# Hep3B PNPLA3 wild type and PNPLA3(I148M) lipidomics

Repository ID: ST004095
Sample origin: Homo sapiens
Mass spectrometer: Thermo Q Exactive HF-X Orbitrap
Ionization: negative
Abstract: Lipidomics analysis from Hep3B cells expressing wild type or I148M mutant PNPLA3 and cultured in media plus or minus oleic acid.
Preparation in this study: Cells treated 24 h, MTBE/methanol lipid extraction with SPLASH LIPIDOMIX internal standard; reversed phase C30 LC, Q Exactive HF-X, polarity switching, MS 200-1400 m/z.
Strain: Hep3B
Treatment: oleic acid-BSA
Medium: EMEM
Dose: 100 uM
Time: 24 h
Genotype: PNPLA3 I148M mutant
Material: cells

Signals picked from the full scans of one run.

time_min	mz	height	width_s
12.16	650.498	1.4e7	9
12.16	752.524	1.3e7	7
12.16	536.505	2.2e6	7
12.16	778.539	1.7e6	10
12.16	572.481	1.2e6	8
12.17	748.529	3.7e6	10
12.17	599.501	8.5e5	9
12.17	820.511	4.9e5	7
12.22	774.529	3.5e6	12
12.22	838.557	4.0e5	11
12.24	899.566	2.0e6	7
12.26	812.545	7.1e6	11
12.26	836.544	9.4e5	11
12.26	793.629	7.7e5	39
12.35	248.960	3.2e6	17
12.38	842.592	6.4e5	17
12.39	687.497	1.6e6	12
12.44	813.597	1.8e6	38
12.44	676.514	9.4e5	11
12.44	838.597	5.2e5	12
12.44	794.632	3.6e5	39
12.44	812.582	3.4e5	13
12.45	713.513	2.2e6	12
12.45	904.607	1.1e6	8
12.45	843.590	7.6e5	9
12.47	775.598	1.3e7	8
12.47	608.526	1.2e6	8
12.48	878.592	4.1e6	6
12.48	880.607	2.9e6	8
12.48	913.581	2.1e6	6
12.48	715.575	6.9e5	7
12.50	846.549	1.4e6	5
12.51	778.561	5.7e7	6
12.51	1512.120	4.5e5	4
12.52	718.540	1.5e6	5
12.54	887.565	3.8e6	7
12.54	1538.136	3.0e6	6
12.54	935.538	4.2e5	12
12.54	1634.145	4.0e5	8
12.55	792.551	5.4e6	13
12.57	816.553	5.2e6	7
12.57	872.563	4.9e6	11
12.57	906.623	1.2e6	9
12.57	804.141	7.2e5	14
12.57	201.149	5.7e5	11
12.57	805.993	5.2e5	11
12.57	1553.130	4.1e5	9
12.58	1564.152	1.3e7	8
12.58	804.160	1.2e6	7
12.58	1632.139	7.4e5	7
12.58	805.156	5.3e5	9
12.60	804.576	3.3e8	10
12.60	744.555	7.6e6	11
12.60	766.540	4.6e6	9
12.60	811.266	9.7e5	9
12.60	797.969	9.4e5	9
12.60	934.536	6.7e5	11
12.60	201.143	5.9e5	10
12.60	798.959	4.6e5	12
12.60	812.283	4.4e5	11
12.61	790.540	3.1e7	7
12.61	1550.116	1.3e6	5
12.62	1576.131	6.9e5	9
12.65	1590.167	8.0e6	10
12.67	821.567	4.7e5	17
12.67	1658.155	4.0e5	12
12.68	830.518	1.3e6	12
12.68	690.508	7.1e5	8
12.68	838.629	4.5e5	9
12.70	214.525	7.1e5	20
12.70	207.653	4.7e5	12
12.70	832.022	3.6e5	12
12.71	830.592	2.6e8	14
12.71	770.570	4.8e6	13
12.71	837.611	9.7e5	8
12.71	207.647	5.3e5	14
12.71	831.162	4.5e5	13
12.73	1616.183	6.6e6	10
12.73	838.561	9.5e5	12
12.73	823.660	9.3e5	9
12.73	824.649	4.3e5	9
12.73	1684.171	4.0e5	11
12.74	898.579	4.4e6	14
12.74	801.613	7.9e5	11
12.74	961.552	3.4e5	12
12.75	889.582	2.1e6	7
12.75	831.055	5.7e5	10
12.77	818.571	2.4e6	9
12.77	1477.105	5.3e5	9
12.77	830.445	4.9e5	8
12.78	863.566	5.4e6	6
12.78	584.526	6.9e5	7
12.78	960.550	6.2e5	14
12.80	716.524	6.3e7	9
12.80	1502.116	2.7e6	12
12.80	1434.056	5.4e5	3
12.81	880.607	2.3e6	16
12.81	784.512	1.0e6	8
12.81	1476.098	7.0e5	10
12.81	748.528	4.1e5	10
12.83	754.540	5.5e5	10
12.84	1460.070	1.1e6	7
12.87	901.582	4.6e5	6
12.88	1528.131	4.8e6	10
12.88	742.911	1.2e6	10
12.88	1508.067	5.6e5	7
12.88	742.663	5.1e5	7
12.90	748.472	1.3e6	5
12.90	736.678	1.2e6	5
12.90	749.491	5.8e5	6
12.90	737.669	5.4e5	9
12.90	873.500	4.4e5	10
12.91	742.540	3.6e8	9
12.91	1486.084	1.0e7	6
12.91	762.529	8.3e5	10
12.93	810.527	5.5e6	10
12.93	856.528	5.5e5	10
12.94	854.592	8.1e6	17
12.94	872.498	1.0e6	10
12.94	742.931	6.3e5	6
12.97	792.554	1.5e7	15
12.98	814.561	5.1e6	12
12.98	1027.866	4.4e6	9
12.98	1510.084	2.9e6	8
12.98	1095.853	7.6e5	10
12.98	1532.079	4.5e5	6
12.98	1560.101	4.2e5	11
12.98	890.585	3.4e5	8
13.00	214.526	5.2e5	11
13.01	1552.131	1.6e6	10
13.01	766.152	7.0e5	9
13.01	766.948	5.8e5	7
13.03	766.540	2.4e8	8
13.03	1534.084	5.4e6	6
13.03	1007.898	1.3e6	7
13.03	896.498	9.2e5	8
13.03	1526.115	7.6e5	8
13.03	772.761	7.0e5	7
13.03	760.393	6.4e5	7
13.03	749.533	3.8e5	6
13.03	880.525	3.5e5	9
13.04	788.545	3.8e7	12
13.04	834.527	4.5e6	9
13.04	1556.085	1.4e6	8
13.04	725.642	8.2e5	24
13.06	818.566	8.9e5	5
13.06	596.526	8.3e5	7
13.06	730.619	6.5e5	11
13.06	767.154	3.8e5	9
13.06	902.515	3.4e5	11
13.07	913.581	9.8e5	6
13.07	801.565	5.7e5	7
13.09	581.526	6.5e5	21
13.10	584.526	6.0e5	7
13.12	860.543	4.0e5	9
13.13	775.550	3.7e6	10
13.19	856.606	3.6e6	25
13.23	803.564	5.7e5	27
13.29	730.540	1.3e6	13
13.31	802.561	1.2e6	24
13.31	780.555	6.6e5	8
13.37	889.581	3.6e6	6
13.37	793.628	6.2e5	20
13.41	774.545	3.2e6	7
13.41	813.598	1.5e6	26
13.41	754.539	9.4e5	8
13.41	797.603	8.7e5	31
13.44	1150.747	6.6e5	7
13.47	789.611	3.7e5	16
13.54	792.578	1.4e6	10
13.54	1124.731	9.9e5	7
13.59	762.566	4.6e5	17
13.62	794.571	2.2e6	13
13.63	756.555	3.6e6	10
13.63	568.531	3.7e5	7
13.65	792.557	2.7e6	7
13.66	730.540	1.1e7	9
13.66	844.608	2.1e6	19
13.66	700.529	1.7e6	9
13.66	798.527	6.1e5	9
13.66	788.583	4.5e5	21
13.68	768.555	2.3e7	8
13.68	818.593	8.0e6	20
13.68	836.542	1.3e6	8
13.68	1176.763	7.8e5	7
13.69	886.580	4.7e5	22
13.71	882.623	8.4e5	21
13.72	726.545	1.0e6	10
13.78	792.578	5.2e5	11
13.81	820.593	1.9e6	17
13.83	750.545	4.8e6	7
13.86	908.639	4.4e5	18
13.87	780.555	2.5e6	7
13.89	1150.747	7.5e5	7
13.90	678.529	2.5e6	6
13.90	776.561	4.1e5	9
13.92	610.542	3.0e6	6
13.99	248.960	4.9e6	57
14.06	790.597	9.6e5	27
14.06	821.591	4.6e5	7
14.06	226.978	4.1e5	26
14.12	794.571	9.1e6	7
14.12	862.559	5.7e5	7
14.15	844.586	7.9e5	6
14.16	891.597	3.7e5	7
14.18	768.556	1.0e7	7
14.18	836.543	6.6e5	7
14.19	1164.763	4.1e5	8
14.19	1397.852	3.6e5	7
14.24	829.645	2.6e6	11
14.24	704.545	4.3e5	6
14.25	636.557	6.3e5	6
14.25	846.600	3.6e5	14
14.30	803.629	3.9e6	15
14.33	820.587	3.7e6	7
14.36	718.539	1.3e6	8
14.37	806.592	5.5e6	14
14.37	926.610	1.2e6	20
14.40	770.571	4.9e7	8
14.40	858.623	2.5e7	15
14.40	838.558	2.0e6	8
14.40	1584.192	4.1e5	7
14.41	855.660	5.5e6	14
14.44	1558.178	8.6e5	10
14.44	1516.130	6.6e5	7
14.46	832.608	3.2e7	26
14.46	798.605	6.6e5	47
14.47	744.555	1.2e8	8
14.47	1532.163	1.0e6	8
14.47	750.511	4.4e5	4
14.47	738.671	4.3e5	4
14.49	812.543	4.8e6	9
14.49	1490.116	1.6e6	6
14.49	874.513	7.6e5	9
14.49	880.530	5.4e5	11
14.49	858.545	4.3e5	9
14.50	842.592	3.2e6	13
14.50	609.558	1.2e6	19
14.52	820.586	3.0e6	8
14.52	1381.857	1.6e6	7
14.53	782.571	8.2e5	7
14.56	1194.773	1.1e6	6
14.58	900.595	1.5e6	30
14.65	677.545	7.5e5	19
14.67	816.576	1.0e6	28
14.70	794.571	3.4e6	8
14.71	829.645	2.4e6	17
14.74	1355.841	1.3e6	7
14.92	797.603	8.5e5	35
14.94	1178.778	8.3e6	7
14.94	813.598	1.7e6	14
14.94	1246.765	9.3e5	7
14.94	793.629	7.0e5	33
14.94	1132.771	4.0e5	7
15.06	843.660	1.8e6	16
15.07	802.577	8.8e5	7
15.15	784.587	4.4e5	11
15.16	1152.763	5.2e6	7
15.16	1220.749	6.8e5	7
15.18	639.521	1.5e6	5
15.18	747.617	3.5e5	11
15.21	729.616	1.3e6	11
15.21	725.642	6.9e5	11
15.21	1027.866	4.4e5	10
15.21	453.431	4.0e5	10
15.21	495.478	3.6e5	11
15.23	248.960	1.7e7	11
15.23	665.537	9.3e6	6
15.23	745.611	2.4e6	11
15.23	242.943	6.7e5	17
15.23	709.544	6.5e5	7
15.23	293.176	6.4e5	12
15.23	316.948	5.5e5	8
15.23	481.463	5.1e5	11
15.23	310.931	4.8e5	8
15.23	378.918	4.4e5	8
15.23	1286.073	4.3e5	5
15.23	655.508	3.4e5	6
15.24	384.935	8.2e5	10
15.24	467.447	5.1e5	12
15.25	689.536	6.6e5	4
15.27	796.587	8.5e5	8
15.28	758.571	1.2e6	9
15.31	822.603	1.3e6	7
15.31	728.561	9.6e5	9
15.39	817.645	6.6e5	20
15.42	846.624	3.7e5	29
15.47	778.576	2.2e6	8
15.47	1178.778	8.7e5	7
15.49	732.577	1.4e6	8
15.50	664.589	1.2e6	8
15.50	1369.857	4.0e5	7
15.52	678.604	3.6e5	6
15.52	746.592	3.6e5	4
15.55	622.578	3.9e5	6
15.55	690.566	3.5e5	6
15.56	226.978	6.1e5	24
15.58	706.561	1.2e6	7
15.58	638.573	1.0e6	7
15.63	1192.794	3.6e5	6
15.64	843.660	9.3e5	14
15.66	707.595	5.1e5	6
15.67	758.592	7.7e6	6
15.67	680.576	5.8e5	6
15.69	690.604	9.5e6	6
15.69	644.598	4.8e5	6
15.70	854.673	2.8e6	6
15.72	713.620	1.2e6	11
15.72	706.561	8.7e5	6
15.72	922.660	5.9e5	6
15.73	638.573	9.8e5	6
15.73	781.608	8.7e5	12
15.73	987.633	4.2e5	13
15.75	745.610	1.7e6	29
15.75	797.656	1.4e6	13
15.75	993.650	8.0e5	15
15.75	726.645	4.6e5	13
15.75	1670.352	4.4e5	7
15.76	857.676	3.9e7	14
15.76	925.663	3.2e6	14
15.76	813.598	2.5e6	14
15.76	797.603	1.2e6	53
15.77	793.629	1.1e6	30
15.81	725.641	8.6e5	14
15.81	815.604	4.1e5	16
15.82	772.587	5.2e6	8
15.84	798.602	1.2e7	8
15.84	866.589	9.1e5	7
15.84	840.574	3.9e5	8
15.87	664.589	3.1e6	6
15.87	732.576	2.3e6	6
15.87	1166.778	1.7e6	7
15.87	1409.888	5.5e5	6
15.87	691.608	5.1e5	7
15.91	828.658	1.2e6	6
15.91	870.623	5.9e5	16
15.92	1222.804	3.4e5	6
15.97	860.639	1.1e6	28
15.97	848.617	9.5e5	7
15.99	886.655	1.4e6	17
16.00	899.647	9.3e5	16
16.01	771.637	4.3e5	13
16.03	883.692	5.8e5	13
16.04	831.660	1.0e7	15
16.13	1383.872	2.3e6	6
16.13	746.589	1.8e6	5
16.13	678.604	1.7e6	5
16.13	844.608	9.1e5	15
16.13	637.589	5.1e5	11
16.13	1451.860	3.9e5	5
16.15	705.577	6.1e5	11
16.18	822.602	1.7e6	6
16.18	1196.788	9.0e5	5
16.21	1206.810	1.9e6	6
16.25	760.609	3.8e5	6
16.31	859.688	1.7e6	14
16.33	720.576	4.0e5	9
16.33	652.589	3.9e5	9
16.47	1180.794	6.9e6	6
16.47	1248.781	1.0e6	6
16.47	1134.787	4.0e5	5
16.50	871.692	6.0e5	19
16.53	678.604	9.1e5	5
16.53	842.673	4.3e5	6
16.65	756.592	6.3e5	7
16.70	692.620	2.5e7	5
16.70	760.608	1.6e7	6
16.70	676.625	2.3e6	5
16.70	682.591	2.2e6	6
16.70	646.614	1.4e6	5
16.70	709.611	1.3e6	6
16.70	746.614	6.1e5	59
16.71	744.613	1.3e6	6
16.73	806.602	9.2e5	9
16.76	845.676	3.0e6	17
16.76	1011.871	6.0e5	6
16.77	1079.858	4.6e5	6
16.83	882.704	4.7e5	6
16.85	718.597	9.1e5	5
16.85	718.636	4.0e5	7
16.87	650.610	1.2e6	6
16.88	666.605	5.5e6	6
16.88	734.592	4.7e6	6
16.88	656.576	6.9e5	6
16.88	683.595	4.3e5	6
16.92	1194.809	4.4e5	6
16.96	826.634	4.1e6	7
16.96	894.620	3.8e5	7
17.07	856.689	2.0e6	6
17.07	924.676	4.3e5	6
17.10	885.707	2.2e6	16
17.10	1411.904	5.1e5	6
17.12	692.620	4.8e6	6
17.12	760.608	4.1e6	6
17.12	682.591	5.3e5	6
17.12	709.610	3.7e5	6
17.13	800.618	3.3e6	7
17.22	774.623	4.7e5	5
17.22	706.636	4.6e5	5
17.30	850.633	7.2e5	6
